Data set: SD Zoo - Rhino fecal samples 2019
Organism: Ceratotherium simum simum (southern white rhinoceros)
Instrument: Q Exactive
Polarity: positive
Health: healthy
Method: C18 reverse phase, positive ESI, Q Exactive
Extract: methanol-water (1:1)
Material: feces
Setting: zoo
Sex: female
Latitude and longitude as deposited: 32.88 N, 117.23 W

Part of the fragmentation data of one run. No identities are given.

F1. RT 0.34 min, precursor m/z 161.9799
strong (>30%): 156.9748
medium (5-30%): 138.9637 157.9755
weak (<5%): 84.0446 133.0163

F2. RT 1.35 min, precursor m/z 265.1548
strong (>30%): 120.0808
medium (5-30%): 88.7604 89.1443 96.5651 115.7335 123.6216 128.8028 198.0502 244.7147

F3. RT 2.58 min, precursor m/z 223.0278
strong (>30%): 223.0281
medium (5-30%): 67.9421 169.0193 188.0415 205.0170
weak (<5%): 54.9552 78.1072 81.0472

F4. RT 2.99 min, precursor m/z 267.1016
strong (>30%): 107.0492 225.0911 249.0909 267.1000
medium (5-30%): 145.0651 173.0599 179.0858 207.0806 221.0967 239.1068

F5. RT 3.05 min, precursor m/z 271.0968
strong (>30%): 225.0910 271.0944
medium (5-30%): 107.0488 121.0648 179.0852 197.0959 207.0805 210.0676 226.0944 256.0698

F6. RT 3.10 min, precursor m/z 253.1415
strong (>30%): 253.1409
medium (5-30%): 66.8977 157.1527 230.0585

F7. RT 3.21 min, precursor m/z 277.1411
strong (>30%): 124.0758 277.1407
medium (5-30%): 64.0267 71.8986 136.0757

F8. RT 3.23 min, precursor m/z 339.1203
strong (>30%): 339.1201
medium (5-30%): 339.0835
weak (<5%): 338.1601 338.1953 339.1745

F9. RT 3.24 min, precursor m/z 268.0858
strong (>30%): 227.0592 245.0698 263.0801
medium (5-30%): 107.0493 189.0432 209.0484
weak (<5%): 56.9653 171.0330 249.0899 264.0836

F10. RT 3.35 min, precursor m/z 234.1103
strong (>30%): 234.1097
medium (5-30%): 81.0699 81.8974 88.8675 106.8953 131.0862 180.0440 220.8056
weak (<5%): 50.9401 112.9606

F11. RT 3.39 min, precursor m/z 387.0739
strong (>30%): 261.1335 343.0843 369.0648 387.0783
medium (5-30%): 163.0518 297.0415 325.0740

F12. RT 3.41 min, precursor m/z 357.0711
strong (>30%): 339.0608 357.0698
medium (5-30%): 168.9709 209.0196 209.0776 216.1220 238.1596 258.9933 283.1129 340.0642
